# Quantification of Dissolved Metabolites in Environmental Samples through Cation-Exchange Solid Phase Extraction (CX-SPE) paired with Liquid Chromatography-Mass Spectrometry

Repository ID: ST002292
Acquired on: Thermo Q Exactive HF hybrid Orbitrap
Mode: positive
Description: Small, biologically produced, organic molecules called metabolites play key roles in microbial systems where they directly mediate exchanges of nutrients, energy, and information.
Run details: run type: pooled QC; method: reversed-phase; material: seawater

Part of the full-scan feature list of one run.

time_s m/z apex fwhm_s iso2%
434 222.505 6.6e4 2 -
434 227.070 6.5e4 3 -
434 182.033 6.2e4 163 -
434 405.116 6.0e4 2 -
435 215.107 8.6e4 3 -
435 439.122 1.2e5 3 -
435 456.148 8.7e4 2 -
435 518.095 4.5e4 2 -
435 421.111 7.4e4 3 -
435 235.097 6.0e4 3 -
436 364.191 1.8e5 10 -
436 141.983 5.2e4 3 -
436 447.347 1.1e5 1 -
436 370.202 6.3e4 14 -
437 220.079 1.2e5 39 -
438 365.194 5.3e4 7 -
438 188.563 3.5e5 2 -
438 210.092 1.1e5 3 -
438 207.084 5.3e4 4 -
438 111.522 4.5e4 24 -
439 124.043 9.8e4 2 -
439 320.165 1.3e5 13 -
440 222.507 5.5e4 5 -
440 257.027 5.7e4 3 -
440 141.984 4.6e4 4 -
440 223.064 1.6e5 3 -
440 181.041 7.0e4 3 -
441 111.021 4.3e5 1 -
441 312.196 1.4e5 11 -
441 139.112 6.4e4 6 -
441 157.122 5.2e4 7 -
441 315.149 5.7e4 14 -
442 141.983 4.5e4 2 -
442 141.014 7.1e4 79 -
443 229.086 1.2e5 21 -
443 245.117 5.4e4 4 -
443 269.081 7.4e4 3 -
443 108.081 5.8e4 81 -
443 228.102 5.1e4 33 -
443 102.533 3.8e5 71 -
443 215.557 4.8e4 3 -
444 251.070 6.1e4 3 -
444 274.993 5.5e4 78 -
444 216.196 5.9e4 13 -
444 223.115 5.5e4 7 -
444 288.939 6.3e4 138 -
445 103.032 1.9e5 142 -
445 222.507 4.9e4 2 -
445 111.021 4.2e5 2 -
446 102.092 2.3e5 3 -
446 156.991 1.9e5 29 -
447 125.082 8.1e4 81 -
447 219.102 1.3e5 3 -
449 391.284 4.1e5 1 -
449 140.021 3.8e5 145 -
449 447.347 2.1e5 1 -
449 350.175 1.6e5 8 -
449 249.112 1.3e5 3 -
449 223.097 9.9e4 4 -
449 232.170 4.5e4 3 -
449 190.050 4.4e4 3 -
449 422.196 7.1e4 8 -
449 183.078 5.1e4 5 -
450 114.017 1.8e5 78 -
450 200.008 1.8e5 118 -
450 193.974 7.6e4 151 -
450 104.532 7.0e4 45 -
450 167.548 1.4e5 14 -
450 158.981 1.2e5 181 -
450 209.077 8.6e4 7 -
450 169.009 8.4e4 168 -
450 321.149 8.3e4 3 -
450 140.015 6.5e4 109 -
450 406.147 4.9e4 9 -
451 179.102 2.2e5 3 -
451 168.010 9.0e4 85 -
451 237.196 6.6e4 3 -
451 200.033 5.8e4 75 -
451 218.152 4.3e5 3 -
451 259.178 2.7e5 3 -
451 197.167 1.7e5 3 -
451 143.060 1.1e5 26 -
451 295.274 7.4e4 3 -
451 141.984 5.5e4 12 -
451 168.961 4.9e4 20 -
451 167.999 1.2e5 166 -
451 95.019 5.6e4 57 -
451 103.532 5.3e4 8 -
452 157.029 1.5e5 116 -
452 286.157 1.5e5 2 -
452 199.615 9.7e4 4 -
452 106.029 8.0e4 66 -
452 233.117 5.1e4 4 -
452 225.030 1.7e5 111 -
452 210.113 6.4e4 25 -
452 206.102 5.8e4 61 -
452 372.160 5.3e4 6 -
452 307.911 4.5e4 18 -
453 156.984 3.5e5 226 -
453 331.133 3.2e5 5 -
453 158.154 3.1e5 4 -
453 334.180 1.1e5 5 -
453 235.075 5.7e4 6 -
453 216.940 4.6e4 76 -
453 177.091 2.3e5 4 -
453 219.102 1.3e5 3 -
453 261.149 7.4e4 4 -
453 169.017 5.4e4 162 -
454 384.181 2.2e5 5 -
454 349.144 5.5e4 5 -
454 190.123 4.8e4 4 -
454 306.149 6.3e4 12 -
454 126.006 5.9e4 47 -
454 146.980 6.8e4 69 -
454 123.551 6.2e4 44 -
454 378.170 5.7e4 7 -
455 123.046 1.8e5 71 -
455 141.983 5.9e4 8 -
455 224.201 5.8e4 10 -
455 177.127 4.6e4 3 -
456 143.011 2.2e5 144 -
456 253.086 9.7e4 3 -
456 113.060 6.3e4 5 -
456 265.105 5.4e4 2 -
456 228.196 5.1e4 15 -
456 94.546 1.0e5 7 -
456 172.170 8.1e4 4 -
456 116.053 4.7e4 25 -
457 142.034 1.3e5 103 -
457 225.094 5.9e4 3 -
457 102.092 2.5e5 6 -
458 109.042 6.8e4 21 -
458 183.140 4.8e4 19 -
458 124.544 2.8e5 75 -
458 181.090 1.2e5 53 -
459 268.064 1.2e5 10 -
459 116.015 6.8e4 26 -
459 130.522 5.6e4 43 -
459 114.559 5.0e4 33 -
459 243.243 6.5e4 3 -
459 162.984 5.6e4 64 -
459 111.522 5.0e4 10 -
459 247.246 7.5e4 19 -
459 165.070 4.9e4 82 -
460 370.201 5.9e4 11 -
460 209.077 1.6e5 3 -
460 94.547 7.8e4 13 -
461 214.180 1.2e5 20 -
461 232.528 6.1e4 1 -
461 101.071 5.2e4 81 -
461 253.041 8.9e4 3 -
462 211.115 9.9e4 2 -
462 320.057 4.0e5 6 -
462 189.065 3.8e5 2 -
462 188.561 3.3e5 6 -
462 168.050 2.6e5 2 -
462 329.040 2.0e5 7 -
462 283.006 1.6e5 6 -
462 282.020 8.5e4 6 -
462 331.037 7.6e4 2 -
462 264.047 6.7e4 1 -
462 180.575 2.7e5 6 -
462 200.045 2.6e5 5 -
462 197.046 2.0e5 5 -
462 201.043 1.3e5 6 -
462 354.089 9.8e4 6 -
462 263.579 8.8e4 3 -
463 215.980 1.0e5 7 -
463 210.074 7.9e4 3 -
463 466.659 3.1e5 3 -
463 354.033 2.8e5 5 -
463 364.118 2.3e5 5 -
463 348.610 2.2e5 3 -
463 197.569 1.8e5 4 -
463 353.132 1.5e5 2 -
463 246.058 1.5e5 5 -
463 152.042 1.3e5 2 -
463 319.087 1.2e5 4 -
463 223.163 1.1e5 12 -
463 444.199 1.1e5 3 -
463 325.080 9.9e4 5 -
463 612.651 8.9e4 3 -
463 255.573 8.6e4 4 -
463 318.094 8.3e4 4 -
463 386.999 7.8e4 5 -
463 293.168 7.6e4 12 -
463 278.084 7.5e4 2 -
463 160.532 7.4e4 6 -
463 714.178 4.2e5 3 59
463 345.086 3.9e5 4 -
463 362.113 3.8e5 3 -
463 380.631 2.9e5 3 -
463 175.535 2.7e5 4 -
463 453.628 2.5e5 2 -
463 287.071 2.3e5 3 -
463 341.615 2.1e5 2 -
463 404.583 2.0e5 4 -
463 373.099 1.9e5 3 -
463 372.101 1.8e5 2 -
463 455.129 1.6e5 2 -
463 320.074 1.5e5 3 -
463 617.666 1.5e5 3 -
463 213.858 1.4e5 3 -
463 288.071 1.4e5 2 -
463 503.093 1.1e5 4 -
463 515.146 1.1e5 3 -
463 91.042 1.1e5 4 -
463 491.110 1.1e5 5 -
463 458.129 1.0e5 2 -
463 303.589 9.9e4 3 -
463 497.136 9.3e4 3 -
463 348.069 8.7e4 5 -
463 245.588 8.7e4 4 -
463 491.143 7.8e4 2 -
463 517.142 7.1e4 3 -
463 280.993 6.9e4 117 -
464 724.207 4.2e5 3 -
464 298.042 4.2e5 5 -
464 189.065 3.9e5 3 -
464 182.027 3.6e5 3 -
464 197.048 3.6e5 4 -
464 353.127 3.6e5 3 -
464 462.154 3.5e5 3 -
464 286.073 3.1e5 4 -
464 369.101 3.0e5 3 -
464 254.574 2.7e5 4 -
464 371.085 2.4e5 5 -
464 330.059 2.1e5 4 -
464 511.626 1.9e5 3 -
464 261.563 1.9e5 3 -
464 323.091 1.8e5 4 -
464 331.615 1.7e5 2 -
464 217.561 1.6e5 3 -
464 367.606 1.5e5 2 -
464 159.011 1.5e5 3 -
464 371.070 1.4e5 6 -
464 343.062 1.4e5 4 -
464 356.092 1.4e5 2 -
464 384.040 1.3e5 2 -
464 526.145 1.3e5 3 -
464 213.797 1.3e5 3 -
464 318.555 1.2e5 5 -
464 347.591 1.2e5 1 -
464 202.043 1.1e5 5 -
464 397.085 1.1e5 3 -
464 314.090 1.1e5 5 -
464 284.074 1.0e5 3 -
464 142.000 9.3e4 2 -
464 283.593 9.0e4 3 -
464 391.065 9.0e4 3 -
464 159.024 7.0e4 2 -
464 233.063 3.5e5 4 -
464 222.503 3.2e5 2 -
464 283.074 3.1e5 3 -
464 343.090 2.8e5 5 -
464 501.096 2.5e5 4 -
464 281.078 2.5e5 3 -
464 341.601 2.4e5 3 -
464 255.116 1.9e5 3 -
464 209.578 1.8e5 4 -
464 119.062 1.8e5 3 -
464 450.083 1.7e5 5 -
464 237.091 1.5e5 2 -
464 367.106 1.4e5 3 -
464 147.035 1.2e5 6 -
464 453.134 1.2e5 2 -
464 295.601 1.1e5 3 -
464 324.033 1.1e5 6 -
464 200.038 1.0e5 3 -
464 184.540 1.0e5 6 -
464 357.079 9.9e4 4 -
464 341.017 9.2e4 6 -
464 286.614 9.0e4 4 -
464 91.029 8.9e4 8 -
464 197.565 8.1e4 6 -
464 343.013 6.9e4 5 -
464 210.205 6.4e4 3 -
464 556.096 5.4e4 3 -
464 222.505 2.6e5 3 -
464 177.055 2.3e5 4 -
464 425.097 2.1e5 4 -
464 276.588 2.0e5 4 -
464 185.559 1.4e5 3 -
464 316.053 1.3e5 4 -
464 252.045 1.2e5 5 -
464 506.110 1.2e5 4 -
464 216.561 1.2e5 4 -
464 159.026 1.2e5 3 -
464 214.321 1.2e5 3 -
464 450.158 1.1e5 2 -
464 296.000 1.0e5 4 -
464 286.095 1.0e5 4 -
464 283.095 9.9e4 4 -
464 91.055 9.8e4 8 -
464 252.973 9.6e4 5 -
464 218.090 9.0e4 2 -
464 554.099 8.4e4 5 -
464 409.056 7.8e4 4 -
464 277.084 7.5e4 3 -
464 323.047 7.1e4 5 -
464 217.082 5.1e4 2 -
464 209.573 3.5e5 6 -
464 195.050 3.1e5 5 -
464 198.046 2.0e5 3 -
464 440.153 1.9e5 2 -
464 382.043 1.4e5 5 -
464 303.076 1.4e5 6 -
464 312.943 1.2e5 13 -
464 283.079 9.8e4 2 -
464 159.560 9.4e4 6 -
464 271.184 8.4e4 10 -
464 287.572 7.0e4 3 -
464 302.914 6.2e4 4 -
464 356.086 6.1e4 4 -
464 356.059 5.6e4 7 -
465 160.030 4.0e5 6 -
465 267.099 3.8e5 4 -
465 110.522 2.6e5 2 -
465 213.278 1.9e5 2 -
465 180.544 1.7e5 3 -
465 168.546 1.1e5 5 -
465 183.988 8.6e4 2 -
465 292.004 7.2e4 6 -
465 335.026 5.9e4 4 -
465 405.116 5.4e4 2 -
465 181.072 3.0e5 6 -
465 168.050 2.9e5 4 -
465 213.983 2.6e5 504 -
465 212.074 2.3e5 8 -
465 372.063 2.3e5 7 -
465 209.074 1.3e5 6 -
465 255.011 1.0e5 6 -
465 177.552 9.0e4 5 -
465 185.173 7.3e4 5 -
465 192.057 6.8e4 3 -
465 214.042 5.8e4 3 -
465 334.180 5.2e4 4 -
465 262.050 4.0e5 6 -
465 237.000 2.0e5 6 -
465 321.049 1.8e5 6 -
465 447.347 1.7e5 2 -
465 210.572 1.7e5 6 -
465 180.573 1.6e5 7 -
465 296.038 1.1e5 5 -
465 295.227 1.0e5 3 -
465 219.101 9.6e4 4 -
465 392.287 8.2e4 3 -
465 331.037 7.1e4 4 -
465 336.160 7.1e4 7 -
466 200.586 2.0e5 4 -
466 228.062 1.4e5 7 -
466 348.275 1.6e5 5 -
466 183.988 7.5e4 3 -
466 227.070 6.7e4 3 -
467 102.092 2.5e5 9 -
467 291.113 9.9e4 3 -
467 232.528 6.0e4 4 -
467 111.522 5.6e4 3 -
467 378.170 4.7e4 18 -
467 177.091 1.0e5 5 -
467 131.974 8.4e4 42 -
467 101.980 6.3e4 3 -
467 116.107 4.8e4 41 -
468 315.149 1.3e5 12 -
468 317.139 5.7e4 3 -
468 260.113 4.8e4 22 -
468 233.117 4.8e4 9 -
468 278.011 1.3e5 10 -
468 258.207 5.1e4 2 -
468 115.964 5.0e4 13 -
469 304.176 1.2e5 3 -
469 129.052 5.9e4 37 -
469 268.064 1.4e5 17 -
469 350.175 8.4e4 9 -
469 113.060 6.8e4 6 -
469 309.131 5.1e4 3 -
469 168.961 4.5e4 66 -
469 102.092 2.7e5 8 -
469 94.546 1.0e5 8 -
469 222.504 6.9e4 9 -
470 193.564 1.1e5 3 -
470 173.071 4.9e4 26 -
470 225.094 2.6e5 3 -
470 186.956 5.8e4 65 -
471 219.138 3.1e5 3 -
471 144.043 6.4e4 67 -
471 478.151 5.8e4 8 -
471 209.077 1.5e5 5 -
471 270.152 5.5e4 9 -
471 242.121 4.7e4 3 -
471 156.991 1.8e5 38 -
472 225.091 5.5e4 4 -
472 199.988 3.6e5 138 -
472 406.147 6.0e4 6 -
472 320.165 5.8e4 10 -
472 189.091 4.9e4 4 -
472 111.537 7.8e4 12 -
472 111.522 4.8e4 8 -
473 265.104 6.2e4 3 -
474 272.186 3.4e5 3 -
